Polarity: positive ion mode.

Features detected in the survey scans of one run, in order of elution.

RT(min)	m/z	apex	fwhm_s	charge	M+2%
1.91	77.038	5.9e3	2	-	-
1.92	439.597	4.7e3	2	-	-
1.93	306.051	7.2e3	2	2	-
1.93	589.139	6.2e3	1	-	-
1.93	573.143	7.4e3	2	-	-
1.94	336.069	2.2e4	2	-	-
1.94	367.151	1.3e4	2	1	-
1.94	617.200	1.0e4	1	-	-
1.94	298.115	7.7e3	1	-	-
1.94	236.073	5.5e3	10	-	-
1.96	593.301	1.2e4	2	1	6
1.96	262.083	4.7e3	2	-	-
1.97	250.093	2.3e4	2	-	-
1.97	240.102	1.2e4	2	1	-
1.97	488.236	1.8e4	2	-	-
1.97	346.964	9.3e3	2	2	-
1.97	347.215	7.3e3	2	-	-
1.97	574.132	5.7e3	3	-	-
1.98	305.086	6.1e3	2	-	-
1.99	487.237	8.6e3	2	2	-
1.99	523.223	7.1e3	2	2	-
1.99	534.213	6.5e3	3	2	-
1.99	408.220	5.0e3	3	2	-
1.99	239.969	4.9e3	7	-	-
1.99	265.080	4.9e3	3	-	-
1.99	509.219	1.1e4	2	2	-
2.00	118.122	5.7e3	22	-	-
2.02	298.046	5.2e4	1	-	-
2.02	215.923	2.9e4	2	-	-
2.02	88.953	1.6e4	1	-	-
2.02	426.191	1.5e4	1	-	-
2.02	416.216	1.2e4	2	-	-
2.02	198.941	1.2e4	2	-	-
2.02	318.879	9.7e3	1	-	-
2.02	350.835	6.8e3	1	-	-
2.02	88.024	6.6e3	3	-	-
2.02	280.099	5.7e3	1	-	-
2.02	368.848	4.9e3	3	-	-
2.02	399.208	4.7e3	2	-	-
2.02	77.039	4.6e3	2	-	-
2.02	185.022	1.2e4	20	-	-
2.02	381.701	6.9e3	2	-	-
2.04	202.012	6.0e3	104	-	-
2.04	446.198	1.4e4	2	1	-
2.04	315.678	1.2e4	2	2	-
2.04	407.686	8.2e3	3	2	-
2.04	285.152	7.6e3	2	3	-
2.04	297.801	7.3e3	2	-	-
2.04	348.104	5.8e3	2	-	-
2.04	438.211	5.6e3	3	2	-
2.05	452.717	6.5e3	2	2	-
2.06	472.240	7.0e3	2	-	-
2.07	295.130	5.4e3	2	1	-
2.07	358.695	2.1e4	2	2	-
2.07	377.670	4.8e3	2	-	-
2.08	257.975	1.0e4	9	-	-
2.09	239.966	5.5e3	5	-	-
2.09	427.141	1.8e4	2	1	4
2.11	220.117	1.9e4	1	1	-
2.11	195.121	1.2e4	2	-	-
2.11	233.077	6.7e3	2	-	-
2.11	242.097	5.0e3	2	-	-
2.13	230.141	7.1e4	2	1	-
2.13	367.703	6.0e3	3	2	-
2.14	384.116	2.0e4	2	1	-
2.15	425.173	5.7e3	2	2	-
2.16	406.201	1.8e4	2	2	-
2.16	347.849	1.0e4	2	3	-
2.16	247.128	9.9e3	2	-	-
2.16	521.270	9.3e3	2	2	-
2.16	461.250	5.6e3	2	-	-
2.16	344.683	5.2e3	2	-	-
2.16	501.140	8.9e3	2	2	-
2.17	279.092	6.1e3	12	-	-
2.18	128.019	1.7e4	102	-	-
2.18	232.154	1.6e4	2	-	-
2.18	506.460	9.7e3	3	-	-
2.18	506.260	8.3e3	2	-	-
2.18	632.822	8.1e3	3	-	-
2.18	267.169	5.8e3	3	-	-
2.18	632.572	5.2e3	2	2	-
2.18	294.170	3.0e4	2	1	-
2.18	139.018	1.1e4	162	-	-
2.18	257.979	9.6e3	4	-	-
2.18	272.169	5.2e3	2	-	-
2.18	506.859	4.6e3	3	-	-
2.19	506.658	6.9e3	3	-	-
2.19	239.969	5.8e3	3	-	-
2.19	604.274	5.1e3	2	1	-
2.19	408.884	1.4e4	2	3	-
2.20	255.944	1.6e4	12	-	-
2.20	355.671	4.8e3	2	2	-
2.21	543.277	1.3e4	2	1	-
2.21	409.184	6.9e3	2	-	-
2.21	291.115	5.4e3	2	2	-
2.22	408.935	8.0e3	2	2	-
2.22	403.555	6.3e3	2	3	-
2.22	544.909	5.9e3	2	3	-
2.22	232.154	3.9e4	2	-	-
2.22	334.160	9.0e3	2	-	-
2.22	316.142	7.3e3	2	2	-
2.23	297.169	5.6e4	2	2	-
2.23	417.244	3.6e4	2	1	4
2.23	255.942	1.5e4	4	-	-
2.23	593.328	1.0e4	2	1	-
2.23	446.262	8.0e3	2	-	-
2.23	517.261	2.4e4	2	1	3
2.23	384.184	2.2e4	3	2	-
2.23	729.412	1.9e4	2	1	-
2.23	630.345	8.5e3	2	1	-
2.23	413.200	6.7e3	2	1	-
2.23	256.459	6.0e3	3	3	-
2.23	356.205	5.0e3	2	2	-
2.24	381.210	5.3e3	2	-	-
2.24	302.195	4.2e4	2	1	-
2.24	485.358	1.2e4	2	1	-
2.24	391.190	1.0e4	2	2	-
2.24	600.798	9.5e3	2	-	-
2.24	600.548	6.7e3	2	2	-
2.25	621.761	1.7e4	2	2	-
2.25	610.770	9.8e3	2	2	-
2.25	588.788	9.2e3	2	2	-
2.25	426.709	5.2e3	2	2	-
2.26	185.022	1.3e4	42	-	-
2.26	244.050	9.1e3	2	-	-
2.26	226.037	8.8e3	2	-	-
2.26	599.767	5.7e3	2	2	-
2.27	298.097	2.5e4	5	1	-
2.27	136.061	7.9e3	6	-	-
2.27	229.155	7.2e3	2	-	-
2.28	476.757	2.2e4	2	2	-
2.28	318.176	1.4e4	2	3	-
2.28	462.226	7.9e3	2	2	-
2.28	433.167	6.6e3	2	1	-
2.29	493.325	3.4e4	2	1	-
2.29	340.684	9.2e3	3	2	-
2.29	366.188	6.1e3	2	3	-
2.29	446.261	5.6e3	7	1	-
2.30	239.149	1.4e4	2	-	-
2.30	257.975	9.3e3	66	-	-
2.30	618.297	7.4e3	2	-	-
2.31	142.976	1.3e4	25	-	-
2.31	375.185	1.0e4	3	-	-
2.32	641.834	5.5e3	2	2	-
2.32	428.225	4.7e3	2	3	-
2.33	269.160	3.9e4	2	1	-
2.33	348.176	9.1e3	2	1	-
2.33	346.220	8.4e3	2	-	-
2.33	434.569	5.2e3	2	3	-
2.34	485.359	3.6e4	2	1	4
2.34	289.049	2.2e4	2	-	-
2.34	243.184	1.8e4	2	2	-
2.34	132.080	1.7e4	2	1	-
2.34	243.044	8.3e3	2	-	-
2.34	435.239	5.3e3	3	-	-
2.34	118.066	7.5e4	2	1	-
2.34	205.097	4.4e4	2	1	-
2.34	170.060	3.1e4	2	1	-
2.34	178.133	2.6e4	2	1	-
2.34	159.092	2.1e4	2	-	-
2.34	117.057	1.7e4	2	-	-
2.34	227.078	1.5e4	2	-	-
2.34	115.054	1.4e4	2	1	-
2.34	188.318	1.4e4	2	-	-
2.34	622.327	1.2e4	2	2	-
2.34	130.064	1.1e4	2	1	-
2.34	142.065	1.0e4	2	-	-
2.34	306.038	9.2e3	2	1	-
2.34	622.075	8.8e3	2	2	-
2.34	373.000	8.7e3	2	1	-
2.34	145.084	6.6e3	1	-	-
2.34	284.071	6.5e3	2	-	-
2.34	447.134	6.3e3	2	-	-
2.34	302.079	6.3e3	2	-	-
2.34	498.064	5.5e3	2	-	-
2.35	279.086	1.1e4	2	-	-
2.35	366.184	8.6e3	2	3	-
2.35	590.559	7.6e3	3	-	-
2.35	548.772	4.7e3	3	2	-
2.36	590.312	1.3e4	3	2	-
2.36	590.062	1.2e4	2	2	-
2.36	708.362	8.6e3	2	-	-
2.36	472.451	5.0e3	3	-	-
2.37	708.607	6.9e3	2	-	-
2.37	708.107	6.4e3	2	2	-
2.37	566.888	5.7e3	3	-	-
2.37	567.088	5.2e3	3	-	-
2.38	734.301	1.0e4	2	1	14
2.38	386.628	9.3e3	2	2	-
2.38	577.261	2.4e4	2	1	-
2.38	441.331	6.8e3	2	1	-
2.39	534.290	2.1e4	2	3	-
2.39	401.221	9.7e3	2	-	-
2.40	400.970	1.2e4	2	2	-
2.40	437.261	1.4e4	2	2	-
2.40	255.183	9.5e3	3	-	-
2.40	692.042	4.7e3	2	3	-
2.41	419.894	6.2e3	3	3	-
2.41	488.728	4.8e3	2	2	-
2.42	442.557	2.1e4	2	3	-
2.42	261.143	7.1e3	2	-	-
2.43	547.622	6.6e3	2	-	-
2.43	601.318	5.7e3	2	1	-
2.43	339.162	7.2e3	2	-	-
2.43	464.570	5.4e3	2	3	-
2.44	305.157	7.9e4	2	1	-
2.44	283.175	3.1e4	3	1	-
2.44	160.074	8.0e3	2	-	-
2.44	300.199	4.9e3	3	-	-
2.44	321.130	4.6e3	2	-	-
2.44	475.916	7.6e3	2	3	-
2.44	667.078	6.0e3	2	-	-
2.44	533.864	5.3e3	2	-	-
2.45	686.317	6.8e4	2	1	8
2.45	362.636	2.8e4	2	2	-
2.45	381.609	1.0e4	2	2	-
2.45	513.264	5.9e3	2	1	-
2.45	155.153	1.4e4	2	1	-
2.45	504.935	1.1e4	3	3	-
2.45	169.045	5.7e3	98	-	-
2.46	316.212	1.2e4	2	1	-
2.47	434.874	1.5e4	2	3	-
2.47	651.806	1.2e4	2	2	-
2.48	447.523	7.1e3	3	3	-
2.48	319.136	7.0e3	2	-	-
2.48	547.950	6.3e3	3	3	-
2.48	471.203	7.7e3	3	3	-
2.48	461.248	5.3e3	2	3	-
2.48	470.722	5.1e3	2	-	-
2.49	458.553	2.0e4	2	3	-
2.49	301.118	1.7e4	3	1	5
2.49	687.823	6.9e3	3	-	-
2.49	477.561	1.7e4	2	3	-
2.49	384.772	6.9e3	2	2	-
2.49	715.835	6.3e3	2	2	-
2.49	490.209	5.9e3	2	-	-
2.50	505.264	9.5e3	3	3	-
2.50	532.890	6.0e3	3	3	-
2.50	760.883	3.2e4	3	2	-
2.50	520.243	2.8e4	3	3	-
2.50	779.855	1.4e4	3	2	-
2.50	771.872	1.0e4	3	2	-
2.50	174.022	9.8e3	3	-	-
2.50	514.915	5.1e3	3	3	-
2.50	507.592	5.0e3	3	3	-
2.51	465.233	1.3e4	2	1	-
2.51	197.172	9.7e3	199	-	-
2.52	298.046	5.0e4	1	-	-
2.52	215.923	3.0e4	2	-	-
2.52	362.891	2.6e4	2	-	-
2.52	316.055	1.7e4	1	-	-
2.52	188.919	8.9e3	1	-	-
2.52	318.877	8.5e3	1	-	-
2.52	88.023	7.0e3	1	-	-
2.52	120.080	6.1e3	2	-	-
2.52	364.185	5.0e3	3	-	-
2.53	407.220	7.7e4	2	1	5
2.53	585.375	1.2e4	2	1	-
2.53	429.203	2.3e4	2	-	-
2.53	518.574	6.1e3	2	-	-
2.53	402.164	5.9e3	3	2	-
2.53	530.554	5.4e3	2	3	-
2.54	765.373	7.6e4	2	2	-
2.54	523.234	5.0e4	2	3	-
2.54	392.677	3.1e4	2	2	-
2.54	392.928	2.6e4	2	-	-
2.54	784.347	1.5e4	2	2	-
2.54	535.882	1.1e4	2	3	-
2.54	517.908	1.1e4	2	3	-
2.54	776.360	8.3e3	2	2	-
2.54	279.092	6.0e3	11	-	-
2.54	517.772	5.2e3	2	-	-
2.54	803.319	5.2e3	2	2	-
2.54	488.283	5.0e3	3	1	-
2.54	795.333	4.8e3	2	2	-
2.54	402.413	4.7e3	3	-	-
2.54	388.682	4.6e3	3	-	-
2.54	396.872	2.8e4	2	3	-
2.54	360.190	1.3e4	2	2	-
2.54	594.804	9.9e3	2	2	-
2.54	437.753	5.6e3	2	2	-
2.55	820.905	9.5e3	2	2	-
2.55	560.255	8.9e3	2	3	-
2.55	588.526	7.0e3	3	2	-
2.56	130.158	1.0e4	3	1	-
2.56	588.777	8.3e3	2	2	-
2.56	327.200	5.4e4	2	1	-
2.56	344.227	4.1e4	2	1	-
2.56	365.156	8.3e3	2	-	-
2.57	481.223	1.2e4	2	2	-
2.57	548.258	9.3e3	3	2	-
2.57	519.248	6.4e3	2	2	-
2.58	547.760	1.9e4	2	2	-
2.58	378.159	6.2e3	2	3	-
2.58	491.755	6.0e3	2	2	-
2.59	559.355	6.9e3	2	-	-
2.59	118.122	5.9e3	44	-	-
2.59	385.144	6.7e3	2	-	-
2.60	583.278	2.1e4	2	2	-
2.60	246.170	2.0e4	3	1	-
2.60	461.266	1.1e4	2	2	-
2.60	363.163	8.8e3	2	-	-
2.60	401.838	6.1e3	2	3	-
2.60	471.596	5.1e3	2	3	-
2.60	394.851	4.9e3	3	3	-
2.61	621.318	1.7e4	3	-	-
2.61	621.195	1.3e4	2	2	-
2.61	660.773	6.1e3	2	-	-
2.61	834.748	4.9e3	3	-	-
2.61	709.937	5.6e4	2	1	-
2.61	710.078	5.6e4	2	-	-
2.61	709.795	4.2e4	2	1	-
2.61	710.221	3.9e4	2	-	-
2.61	828.090	3.9e4	3	-	-
2.61	827.923	2.9e4	3	3	-
2.61	828.424	2.6e4	3	-	-
2.61	710.362	2.3e4	2	-	-
2.61	448.188	2.1e4	3	3	-
2.61	621.447	1.7e4	2	-	-
2.61	993.503	1.6e4	3	1	-
2.61	993.702	1.4e4	3	-	-
2.61	621.572	1.4e4	2	-	-
2.61	709.653	1.3e4	3	1	-
2.61	710.504	1.2e4	2	-	-
2.61	993.305	1.1e4	2	1	-
2.61	827.755	1.1e4	2	1	-
2.61	993.907	1.0e4	3	-	-
2.61	834.413	7.5e3	3	2	-
2.61	994.110	6.2e3	3	-	-
2.61	660.918	5.9e3	2	-	-
2.61	834.244	5.9e3	2	3	-
2.61	770.734	5.4e3	2	2	-
2.61	621.822	4.7e3	3	-	-
2.61	460.838	4.7e3	3	-	-
2.61	621.070	4.6e3	3	-	-
2.62	671.778	1.0e4	3	2	-
2.62	663.793	5.2e3	2	2	-
2.62	834.250	5.2e3	3	3	-
2.62	605.332	1.9e4	2	2	-
2.62	403.891	1.2e4	2	3	-
2.62	573.761	6.5e3	3	2	-
2.62	763.351	5.7e3	2	1	-
2.62	745.415	5.6e3	2	-	-
2.63	416.543	5.9e3	2	3	-
2.63	442.589	5.2e3	2	-	-
2.63	397.887	4.7e3	2	3	-
2.63	383.895	2.3e4	2	3	-
2.63	575.342	1.9e4	2	2	-
2.63	586.330	7.7e3	2	2	-
2.63	608.308	7.3e3	3	2	-
2.63	609.274	4.7e3	3	2	-
2.64	500.600	9.7e3	2	3	-
2.65	725.399	1.1e4	2	2	-
2.65	363.206	9.6e3	2	2	-
2.65	483.937	9.1e3	2	3	-
2.65	363.455	6.4e3	3	-	-
2.67	371.228	5.3e4	2	1	-
2.67	255.942	1.6e4	3	-	-
2.67	409.182	1.0e4	2	-	-
2.67	458.256	5.8e3	3	2	-
2.67	519.764	1.1e4	2	2	-
2.67	398.731	6.0e3	2	2	-
2.68	386.871	6.2e3	3	3	-
2.68	667.092	5.1e3	2	2	-
2.68	687.319	2.6e4	2	2	-
2.68	471.198	5.9e3	3	3	-
2.68	496.783	5.4e3	3	2	-
2.69	814.918	2.8e4	2	2	-
2.69	556.265	2.0e4	2	3	-
2.69	417.702	1.9e4	2	-	-
2.69	409.722	1.6e4	2	2	-
2.69	433.193	1.5e4	2	3	-
2.69	215.125	9.2e3	5	-	-
2.69	833.893	5.7e3	2	2	-
2.69	568.914	4.7e3	2	3	-
2.70	417.452	2.4e4	2	2	-
2.70	617.361	2.0e4	2	1	10
2.70	272.183	1.1e4	2	-	-
2.70	537.617	9.9e3	2	3	-
2.70	672.351	7.4e3	2	2	-
2.70	220.063	1.6e4	2	-	-
2.70	407.187	1.2e4	2	-	-
2.70	537.612	7.8e3	3	3	-
2.70	429.173	5.4e3	2	-	-
2.70	174.056	5.3e3	3	-	-
2.71	541.286	3.8e4	2	2	-
2.71	777.885	2.0e4	2	2	-
2.71	777.634	1.3e4	2	2	-
2.71	279.092	6.4e3	11	-	-
2.71	373.843	5.2e3	2	3	-
2.71	758.974	2.1e4	2	-	-
2.71	255.945	1.7e4	28	-	-
2.71	758.774	1.7e4	3	1	-
2.71	759.173	1.7e4	3	-	-
2.71	948.462	1.2e4	4	2	-
2.71	759.374	1.1e4	3	-	-
2.71	948.212	1.1e4	2	2	-
2.71	147.091	1.0e4	4	1	-
2.71	437.866	1.0e4	2	3	-
2.71	758.571	7.0e3	3	-	-
